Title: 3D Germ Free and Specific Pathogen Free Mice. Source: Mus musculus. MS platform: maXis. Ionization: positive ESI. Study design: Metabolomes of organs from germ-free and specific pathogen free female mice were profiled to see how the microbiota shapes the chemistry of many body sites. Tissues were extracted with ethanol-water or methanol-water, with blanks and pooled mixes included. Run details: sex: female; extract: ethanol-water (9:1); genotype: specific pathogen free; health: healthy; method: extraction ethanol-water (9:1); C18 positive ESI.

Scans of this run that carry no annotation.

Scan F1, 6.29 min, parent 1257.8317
312.7458:5 319.7592:6 357.2806:5 359.2894:5 415.2784:11 416.2832:8 433.3490:6 470.7619:6 471.2188:5 471.3347:5 473.2397:100 474.2465:39 475.2377:36 476.2426:10 477.2320:5 518.3180:5 650.8868:5 668.3712:5 668.8819:8 807.5697:10 808.5771:20 829.5346:5 865.5332:44 865.6531:5 866.5362:28 867.5364:17 868.3960:6 869.5480:7

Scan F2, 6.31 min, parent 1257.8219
104.0999:8 335.2340:9 375.2816:8 376.2835:8 415.2868:27 416.2866:20 433.2881:12 434.2907:9 444.2755:8 469.7964:8 471.2279:8 473.2396:100 474.2458:29 474.2893:17 475.2385:53 475.2971:15 476.2335:12 665.3542:10 694.1998:8 807.5798:26 808.5808:23 809.5801:19 864.5168:10 865.5316:65 866.5356:54 867.5342:31 868.5261:19 1085.1554:8

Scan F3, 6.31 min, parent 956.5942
104.1097:31 168.0377:28 173.0399:10 174.0403:10 282.1478:12 357.2758:10 358.2958:12 403.0768:10 411.2029:9 420.2003:10 476.3596:11 505.2439:9 506.2247:10 532.7498:11 535.3269:10 560.2675:9 560.3380:11 560.6957:12 563.2872:11 564.3075:100 565.3137:37 566.3196:17 568.3051:12 577.4727:10 589.1774:12 695.8401:11 761.8370:10 923.4628:9

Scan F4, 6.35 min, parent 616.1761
110.0731:4 121.1348:5 136.0929:6 199.0842:5 215.1794:4 229.1537:4 231.1743:5 257.2178:4 311.2503:5 336.0282:4 357.2832:16 391.4410:5 411.1887:9 411.2597:4 415.2796:12 419.9681:4 440.2626:4 446.1633:5 448.2187:9 537.2469:5 554.6265:4 555.1738:6 557.1604:26 558.1626:14 559.1775:4 577.1340:5 614.1828:6 616.1760:100

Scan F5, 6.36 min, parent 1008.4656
104.0493:5 223.1750:4 239.2038:4 257.2242:4 265.2563:4 357.2765:14 360.0177:4 366.9226:4 367.6579:5 399.3259:11 399.4099:5 400.3428:6 433.2957:4 574.6534:4 594.3665:4 614.1786:18 614.8951:4 615.1857:8 616.1764:100 617.1821:56 617.2940:4 618.1854:11 620.2004:5 657.2168:4 785.5894:5 824.5278:4 840.5387:4 844.6729:5

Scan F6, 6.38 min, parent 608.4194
162.8145:7 164.0674:8 175.1434:7 181.1232:7 195.1323:8 197.1227:8 217.0759:7 223.1540:7 275.2124:7 321.2575:7 337.1584:8 357.2784:100 358.2800:29 359.2863:16 394.2574:8 395.2611:10 399.3221:7 402.7855:9 404.2680:7 412.2766:10 412.7729:10 415.3329:7 449.2446:7 450.2509:7 466.2743:9 467.2659:14 574.1813:8 575.3107:8

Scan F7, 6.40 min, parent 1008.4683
109.1053:5 203.1261:4 204.1786:4 249.1520:4 335.2554:5 357.2765:6 358.2803:5 375.2157:4 399.3206:7 402.3304:5 415.7660:4 433.5183:4 439.3529:4 493.7388:4 513.8198:5 578.8581:4 610.9272:5 614.1765:12 615.1870:9 616.1772:100 616.2675:8 617.1813:37 617.2812:7 618.1857:11 619.3759:8 657.2358:5 743.8376:5 839.5201:4

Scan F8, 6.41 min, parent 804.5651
357.2821:7 373.2684:3 374.2806:4 375.2806:3 410.3162:3 413.2663:27 414.2686:8 415.2802:100 416.2842:20 417.2746:4 433.2908:13 434.2935:4 608.9120:3

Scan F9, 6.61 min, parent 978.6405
104.1077:32 105.1105:16 184.0862:20 187.1166:21 195.0047:16 229.0935:14 251.0575:13 254.2234:14 360.2818:12 380.2117:15 483.2542:27 513.2172:15 520.3434:21 527.2814:13 532.2869:13 542.3218:100 543.3235:47 544.3432:28 545.3444:28 547.2405:14 566.3299:21 567.1348:12 571.3416:14 573.1819:14 590.3268:15 663.0646:13 857.9546:13 896.5457:13

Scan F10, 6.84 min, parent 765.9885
104.1076:70 184.0673:21 194.1118:12 286.1656:10 313.2101:10 352.3344:13 359.1844:11 424.8913:10 443.3710:11 461.3470:18 469.2796:11 471.1331:14 491.7362:11 496.3399:45 503.1524:13 515.3131:10 518.3210:100 519.3254:31 521.9632:10 522.3491:11 522.4434:11 523.3538:12 543.2206:11 622.2264:12 729.0097:10 731.3248:11 763.0118:11 763.5134:15

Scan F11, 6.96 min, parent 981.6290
104.1086:30 133.0946:15 227.1685:11 272.0456:11 370.9538:13 428.1297:15 438.7947:14 454.1672:12 464.0743:11 473.2706:14 485.2596:14 486.2625:13 498.3475:15 501.6011:18 504.3282:17 518.2611:13 522.3619:20 522.3984:11 523.3439:13 524.2902:12 544.3348:100 544.3907:11 545.3334:33 548.3513:11 657.3376:11 707.8408:15 921.3847:11 977.6271:11

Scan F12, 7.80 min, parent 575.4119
81.0699:8 86.0980:12 104.1070:11 135.1137:11 144.0844:10 146.0837:10 152.8149:10 156.1823:9 178.1156:8 184.0750:9 184.0848:13 217.9937:8 240.8483:9 252.9667:8 294.1771:10 320.1506:9 341.2995:13 350.2965:9 374.4506:9 377.1828:11 385.2477:8 432.4933:10 449.3810:8 466.4291:9 533.3376:8 535.8057:8 572.4158:11 575.4142:100

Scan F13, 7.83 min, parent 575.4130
140.0754:10 141.0204:14 157.0829:13 184.0719:36 185.0747:10 185.1288:11 189.1014:12 195.0936:10 211.1367:11 245.0155:10 247.1202:10 268.0022:12 281.0206:12 285.1141:13 286.0682:12 299.1897:14 302.1471:11 311.2573:11 317.9315:12 393.3507:11 394.3765:16 395.3047:10 397.1803:13 399.8947:11 449.0314:11 478.2534:12 567.5183:10 575.4129:100

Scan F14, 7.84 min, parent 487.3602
49.9767:10 94.0749:9 105.0678:13 112.9995:7 123.0787:13 174.8779:11 185.1368:9 199.0028:10 228.9942:8 260.9388:9 279.0612:12 314.2136:10 339.1581:13 363.2875:7 366.9110:12 371.1596:16 371.2148:13 372.1729:7 379.0070:10 382.2609:8 419.1743:8 421.2402:12 442.3294:11 451.0765:7 453.3719:8 459.0187:7 484.2624:11 487.3611:100

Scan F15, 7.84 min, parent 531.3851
115.0628:11 143.0198:10 147.0535:6 166.0646:6 171.1156:7 177.0930:12 184.0754:6 194.0260:6 194.9325:7 196.1110:7 208.1003:5 226.0767:8 237.1666:7 250.9535:6 277.1782:8 326.9512:10 329.8186:6 333.1700:8 349.2741:6 354.7565:8 369.2679:7 397.2713:7 414.2197:7 430.4410:10 440.5377:8 454.6595:6 528.3590:7 531.3840:100

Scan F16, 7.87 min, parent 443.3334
80.0475:5 96.0420:12 107.0533:10 123.0345:6 137.0824:10 145.1025:13 178.1075:12 178.9175:6 188.0475:6 238.0489:6 239.1819:6 260.9739:7 267.7091:6 270.0266:10 279.1440:11 282.1110:8 297.0717:8 314.0125:8 317.2404:9 317.9737:9 340.3193:9 350.2217:5 359.2445:8 400.2361:9 440.1411:6 441.2094:7 441.2920:14 443.3333:100

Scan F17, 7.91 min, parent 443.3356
95.0881:13 111.0452:10 142.9344:9 156.9188:8 163.1423:9 189.1646:9 202.1732:12 228.1381:14 241.1912:10 242.1739:11 244.9380:9 283.0273:9 284.2090:12 295.1842:8 299.1696:10 304.9876:8 309.2375:9 312.1527:10 315.2016:8 323.3674:14 327.1783:13 339.1221:9 365.2990:12 386.1853:9 387.4638:10 390.2037:8 441.3609:9 443.3326:100

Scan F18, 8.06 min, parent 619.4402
80.9464:18 140.0754:12 152.0048:12 176.1578:15 196.8746:10 206.7805:12 224.8828:11 242.2787:11 257.8654:11 262.9916:17 267.1243:11 269.0739:14 271.2925:10 285.9606:12 291.2285:11 329.1728:12 331.1558:10 337.2097:12 340.1877:13 341.2113:11 378.3186:12 411.3564:15 421.3790:10 451.2667:10 549.1766:11 611.7246:10 616.1875:13 619.4387:100

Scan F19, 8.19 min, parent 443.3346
86.0962:8 87.0561:12 91.0558:11 99.9898:11 106.0747:13 123.0419:14 136.0775:14 144.9927:12 147.0413:10 164.9288:11 175.1516:12 182.0799:11 194.0456:9 236.1363:10 262.8693:9 271.8267:8 271.9480:10 285.2553:9 290.9880:15 317.1772:11 322.3099:8 341.1933:12 344.8344:12 357.2361:15 370.3119:10 384.2460:11 403.3528:11 443.3312:100

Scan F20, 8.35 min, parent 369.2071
52.0538:10 80.0653:11 85.0992:9 109.1017:10 118.9848:9 146.9473:9 148.9978:9 149.0148:7 149.1289:13 162.8931:10 185.0095:9 189.1121:13 205.1883:8 205.9236:9 213.1109:7 252.9727:7 267.2669:8 282.2879:8 283.1569:11 321.8277:6 324.3259:100 324.3913:10 325.2602:6 325.3305:31 328.9236:8 332.0748:10 349.3815:8 369.2103:6

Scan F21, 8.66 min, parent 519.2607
149.0184:13 165.1333:8 184.0730:9 211.0236:9 242.9192:8 251.0413:11 262.1729:9 263.1297:9 281.0467:8 304.8997:10 307.9933:8 308.1084:8 353.1030:9 364.1758:11 365.2256:8 385.2431:8 403.3238:9 420.2406:11 474.6641:11 474.8114:8 479.3530:11 503.2944:9 505.3523:10 515.1454:9 516.3707:9 517.3386:25 517.4079:14 519.2597:100

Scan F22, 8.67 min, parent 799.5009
115.0754:5 141.8428:5 181.1204:6 228.1373:5 240.2312:5 280.1343:5 304.1539:6 325.1704:5 331.2022:5 357.2689:4 363.1847:5 410.2678:5 425.1301:7 435.2998:5 439.2696:6 443.2071:5 453.3543:5 462.2823:6 487.5875:6 502.9332:6 519.2613:100 520.2623:55 521.2864:12 521.3223:5 525.9302:5 553.2967:6 659.9396:5 797.4116:5

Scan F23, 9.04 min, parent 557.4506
98.0000:7 141.0911:4 164.0088:4 173.0948:5 184.9961:4 195.0101:4 198.8737:5 201.1001:5 249.1365:5 269.1128:4 270.2455:4 276.0209:5 283.2641:4 301.2105:100 302.2151:19 303.2188:5 336.1407:5 394.0485:5 422.0890:4 426.2361:4 466.3901:4 481.2703:4 518.3270:4 520.3066:4 554.3260:6 555.3096:4 555.3893:4 555.4923:4

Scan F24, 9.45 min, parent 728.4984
117.0899:23 157.1226:10 166.1260:10 177.1458:9 184.0749:43 203.1357:10 233.1699:7 264.2759:8 291.2011:7 313.1994:9 342.7733:7 352.8904:7 373.1892:7 391.7946:7 430.2922:7 450.2744:9 468.9909:8 486.6929:8 491.3701:8 505.3925:8 505.7014:9 560.3849:11 562.5167:8 607.3953:8 685.0851:8 685.4327:100 686.4379:32 728.5079:9

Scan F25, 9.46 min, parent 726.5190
51.0376:19 92.0518:14 117.0943:14 137.1080:13 157.1002:13 175.1326:13 176.1339:17 185.0735:17 251.8831:13 255.1653:14 284.8286:16 291.2350:13 341.2918:13 350.3112:12 356.8222:15 367.0898:13 371.1724:15 384.3817:12 445.2814:12 452.8130:14 454.2401:14 464.7859:16 664.4656:14 685.4327:100 686.4399:62 686.5362:12 687.4328:26 703.4271:12

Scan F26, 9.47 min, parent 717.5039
102.0173:20 117.0931:29 118.0911:17 119.0911:16 175.1292:43 176.1376:17 184.0724:100 209.1136:14 215.1515:19 233.1704:42 242.8141:14 244.8223:13 264.2662:13 273.1223:16 273.1880:19 280.0115:13 284.8286:18 291.2180:21 292.2128:14 297.0066:13 327.1451:18 349.2552:24 367.1392:13 441.2929:15 547.0539:15 574.5002:16 578.5381:16 674.2592:14

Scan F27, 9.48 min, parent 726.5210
87.0467:10 99.0833:10 117.0926:8 118.0903:14 160.0338:10 175.1340:15 184.0723:10 186.1267:11 215.1413:9 224.1736:9 229.1415:10 232.1361:9 233.1761:12 291.2208:9 316.2003:10 383.3654:8 430.3087:11 585.4100:9 586.4225:10 606.5970:9 664.4774:9 669.4005:11 685.4365:100 685.5820:11 686.4355:62 687.4424:9 688.4608:8 703.4323:10

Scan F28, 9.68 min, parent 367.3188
96.0888:16 97.0656:22 108.9103:30 123.0831:28 145.1002:25 165.9724:17 174.8673:20 183.1891:30 184.1778:24 185.1719:22 188.1130:24 255.1369:12 264.2760:9 279.1076:18 284.9227:23 286.1117:18 293.0767:23 296.2090:21 318.3604:16 322.2631:13 324.3261:72 325.3297:31 342.8986:10 349.3203:9 367.3168:100

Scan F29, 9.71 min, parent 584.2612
95.0858:4 109.0990:4 148.9807:4 154.0553:4 227.1158:5 240.0833:4 242.2931:4 244.8656:3 269.1100:9 269.7226:4 271.1430:6 283.1065:4 285.1230:4 286.1300:39 287.1380:9 288.1335:4 288.2909:4 299.0997:3 299.1391:100 299.1929:4 300.1409:42 405.3462:4 448.2262:4 452.2375:4 466.2178:4 550.2055:4 581.4626:4 584.2552:13

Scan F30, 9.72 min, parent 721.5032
87.0410:8 93.9822:10 131.0318:9 132.1080:11 184.0741:15 185.1013:9 286.8548:8 380.8041:9 397.0091:8 409.2979:8 421.8434:9 435.3122:9 440.2074:15 442.0235:9 495.2663:11 496.2589:11 551.3278:44 552.3359:15 582.5560:9 607.3903:38 607.4976:11 608.3941:10 608.4647:12 663.4493:23 664.4628:10 685.4338:100 718.4735:8 719.6384:16

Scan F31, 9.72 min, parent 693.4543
129.0529:13 177.1323:14 184.0759:19 184.8931:13 191.9105:12 251.1956:12 258.0947:12 269.0440:12 311.2952:12 340.9206:15 343.2037:17 349.1991:14 349.2771:12 355.2615:14 367.3202:18 369.3284:12 410.9283:13 424.4810:13 436.3040:14 437.2208:20 444.2580:14 506.3448:13 607.3845:25 657.7402:12 691.3003:14 691.4504:12 691.7342:12 693.4582:100

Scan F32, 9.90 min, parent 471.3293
107.0884:13 159.0798:11 167.1526:14 169.0986:9 184.8989:17 189.1096:10 206.1008:11 244.8474:9 251.2465:10 257.0839:11 305.1329:10 306.1407:9 312.2717:9 321.0048:11 331.2426:17 343.2191:15 361.1954:9 362.2010:8 379.3130:9 388.2226:9 413.8599:9 450.3086:9 450.4352:9 457.5294:8 469.3013:10 469.3433:13 469.3914:8 471.3289:100

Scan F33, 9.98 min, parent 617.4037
101.0939:17 117.0920:25 118.0933:17 136.0534:18 138.0570:22 157.1211:40 181.0805:18 190.9125:20 206.1378:17 215.1616:26 268.2690:17 273.2079:20 284.8109:19 316.3136:18 325.2138:16 365.2489:17 371.9773:20 385.3412:18 386.0752:20 413.0836:20 453.3337:19 480.0938:18 491.4012:17 614.4236:17 614.5398:23 615.4662:31 615.5786:36 617.4040:100

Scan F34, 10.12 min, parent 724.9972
87.0488:7 117.0898:5 190.8992:3 200.1198:8 200.1462:3 203.1271:11 204.1453:4 228.9256:4 229.1450:4 231.1597:3 233.1730:6 258.1579:8 259.1700:3 314.2038:3 345.7287:3 415.3057:4 556.1220:3 608.3898:3 663.4578:8 664.4571:9 684.3954:4 685.2850:4 685.4359:100 686.4379:31 703.4290:5 721.5054:4 722.5068:4 724.9905:3

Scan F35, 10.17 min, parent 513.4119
95.0840:10 106.9628:10 113.0946:11 114.0882:10 121.0975:10 146.9112:9 152.0292:11 165.1641:13 179.0293:10 199.9516:11 216.1396:10 218.1197:9 228.0805:7 243.1147:10 254.1313:10 265.9233:8 277.1814:10 287.9977:8 327.2459:12 337.8194:9 341.3029:9 381.8100:9 402.1075:10 407.6994:8 426.7904:8 430.9812:8 453.7852:8 513.4109:100

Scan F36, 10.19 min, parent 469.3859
98.9823:12 127.1204:10 134.9817:10 136.0856:13 142.9054:7 182.8930:7 184.8885:13 212.2352:8 217.0843:9 221.1893:8 226.8840:9 238.1560:8 248.0894:11 273.1089:10 282.1741:8 284.1242:8 284.8115:9 285.2142:10 285.8155:10 297.2290:7 323.2375:8 325.2025:10 357.1937:14 378.2985:8 423.1877:7 466.2436:7 467.3731:9 469.3868:100

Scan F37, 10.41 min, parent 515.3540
96.9186:12 119.9538:13 164.9187:13 168.9225:13 178.0754:12 181.9506:11 182.0820:13 203.0638:15 205.0116:13 228.9126:13 253.0926:14 272.1308:13 275.1296:11 283.2604:18 309.8204:12 312.9775:12 318.7892:11 336.8377:11 337.2711:13 344.7780:11 344.9109:15 365.1761:13 399.3017:13 426.8268:11 471.4042:11 471.4344:15 484.8129:11 515.3551:100

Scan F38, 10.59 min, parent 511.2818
119.0822:18 142.9381:100 147.1230:17 161.1394:11 166.1257:14 170.9669:15 209.1104:19 224.8791:11 227.8939:11 242.8570:10 255.2061:12 255.2538:11 256.2551:19 318.8173:17 334.8063:13 335.9907:11 337.2964:15 343.2141:13 359.8393:13 363.7868:13 381.8073:12 386.9809:11 390.3158:12 413.8465:12 426.8068:12 426.8675:12 508.3412:14 508.4353:10

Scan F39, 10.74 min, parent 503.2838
125.0224:13 158.9693:9 204.9235:11 226.9530:10 255.0573:8 284.8586:13 286.8079:9 311.1867:8 323.3521:9 324.0530:7 333.8484:8 337.2896:8 341.1906:10 349.1919:7 399.2422:9 400.2598:8 401.2308:9 404.9744:10 406.3917:7 419.2429:7 449.1908:7 457.2737:11 458.2902:11 459.9897:8 496.2022:8 501.3315:16 501.3914:11 503.2828:100

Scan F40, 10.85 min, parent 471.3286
79.0599:17 100.9839:16 154.0851:14 176.0679:19 184.8879:23 184.9095:15 193.0054:17 209.1193:12 218.0345:24 228.9579:22 283.2740:20 356.1466:17 367.0858:13 379.0028:21 379.8508:19 415.2314:12 425.2762:14 425.3131:15 427.2462:16 427.2749:22 436.4704:16 450.1899:17 457.4481:19 464.7729:19 466.8107:14 469.3896:21 469.4515:17 471.3333:100

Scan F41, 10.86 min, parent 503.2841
137.0149:13 172.0293:10 176.0732:22 184.8885:25 224.9749:10 243.8497:9 249.1804:11 252.8747:10 263.1266:11 268.9986:11 286.7002:10 292.1584:8 310.1672:16 314.1675:12 337.1071:12 399.1194:11 399.2494:21 400.2281:10 421.3622:10 437.2307:12 457.2881:17 458.2790:10 461.0477:12 465.0944:10 496.2644:8 501.3580:10 501.4047:17 503.2834:100

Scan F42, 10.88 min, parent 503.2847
107.9709:14 123.0824:13 154.9431:13 162.9952:10 169.0758:11 184.8886:9 186.8860:9 202.0095:11 208.1382:17 283.2584:15 288.1133:10 302.8186:11 331.1566:10 333.0367:11 333.1238:11 336.0763:9 339.9136:8 357.1502:9 371.1656:10 399.2298:10 402.2404:9 410.3099:10 421.2128:12 457.1948:13 457.2779:23 501.3477:15 501.4386:11 503.2831:100

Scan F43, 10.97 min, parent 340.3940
240.0933:15 256.2752:14 296.2984:10 297.3018:8 338.2037:10 340.3922:100

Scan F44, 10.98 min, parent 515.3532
96.0890:12 125.0805:14 158.9622:11 162.0421:8 176.0630:19 184.8865:8 185.8978:10 192.0653:8 196.9780:10 228.1079:9 245.1059:9 250.0571:10 279.7293:9 287.1318:9 288.1668:12 312.1279:12 336.8050:9 338.2914:8 400.9889:10 408.7805:10 411.2600:13 449.3182:8 457.3300:13 469.3228:18 471.3149:13 473.4060:9 513.4653:10 515.3560:100

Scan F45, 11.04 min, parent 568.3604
95.0871:14 126.1276:16 138.0899:22 160.0442:22 172.0792:55 173.0846:16 184.8865:15 193.0860:13 214.0858:17 229.1067:14 257.0938:13 282.2830:56 292.7302:14 299.3049:23 309.3270:15 310.0734:14 310.2597:43 310.3157:40 311.2607:21 311.3278:19 312.2931:14 331.1161:26 393.3629:14 399.2434:14 409.3227:17 521.2330:16 522.3682:22 568.3630:100

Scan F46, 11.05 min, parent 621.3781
80.9447:16 87.9095:16 96.0149:12 101.0681:11 141.1008:14 164.9192:12 186.9917:11 227.2651:13 268.9145:13 269.8214:12 279.1180:11 311.2646:16 312.1701:11 312.8800:13 313.1838:41 314.1814:14 341.2080:14 356.2787:12 553.3858:28 554.3958:37 573.3569:13 584.4737:11 600.9860:11 617.6837:15 618.4070:21 619.3672:100 619.4450:40 619.5081:15

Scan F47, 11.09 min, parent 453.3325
114.0880:13 119.0107:13 123.1247:10 132.9868:11 140.9021:7 142.9784:7 155.1155:11 159.9707:10 184.8876:10 185.9026:11 187.0355:100 188.0375:14 198.8622:6 217.0813:16 226.9497:8 251.1577:6 252.9755:9 254.0865:7 277.1577:8 296.1366:11 319.2186:13 369.1449:10 371.1732:12 385.2585:8 396.2093:9 413.2646:5 451.2782:9 453.3298:31

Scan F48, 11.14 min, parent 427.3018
90.9772:18 95.0838:10 107.0860:8 149.0970:9 158.9790:9 165.0899:16 175.0351:8 176.0649:7 177.0872:8 186.1069:7 187.1130:8 188.2243:9 190.0532:8 190.9229:7 191.1152:7 193.0824:7 203.0239:8 222.9812:10 233.1574:8 243.1862:8 262.0695:8 346.7773:7 348.9870:8 350.3028:7 363.2106:9 411.3792:7 425.2865:14 427.3011:100

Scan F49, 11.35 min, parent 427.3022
90.9736:7 94.1289:8 133.0879:9 135.0050:11 140.9000:7 160.0364:8 165.0926:17 172.9772:8 177.0533:8 184.8772:7 226.8993:8 226.9474:18 233.9540:8 242.8452:10 244.8411:8 259.0923:7 269.0314:9 285.8394:9 305.2890:10 365.1501:8 367.1927:8 371.1688:9 372.1537:8 381.2668:7 425.2888:12 425.3297:17 425.3646:19 427.3056:100

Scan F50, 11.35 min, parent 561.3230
158.9620:38 158.9870:17 166.0965:11 176.0654:11 181.9455:12 194.0869:11 202.0513:12 206.9491:12 223.9506:11 229.1205:13 243.2046:13 264.2728:13 283.0936:13 299.3029:12 325.3214:14 329.9521:14 359.1354:15 373.2435:12 401.0719:11 428.2044:15 500.4405:12 515.3138:21 515.3470:12 516.3226:15 549.4047:14 559.3828:100 559.5134:100 561.3214:58

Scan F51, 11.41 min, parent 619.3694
135.0076:15 158.9698:10 160.0317:9 186.1338:11 210.0926:10 216.9182:9 218.9106:14 233.1402:10 283.2747:10 298.9185:15 366.9725:10 380.2393:11 417.4470:10 449.2131:11 450.9506:10 457.2665:13 483.2838:25 486.3652:11 487.8261:15 538.4692:10 540.0202:11 551.3363:10 553.3546:12 601.3078:13 616.5793:15 617.4073:13 617.5159:17 619.3647:100
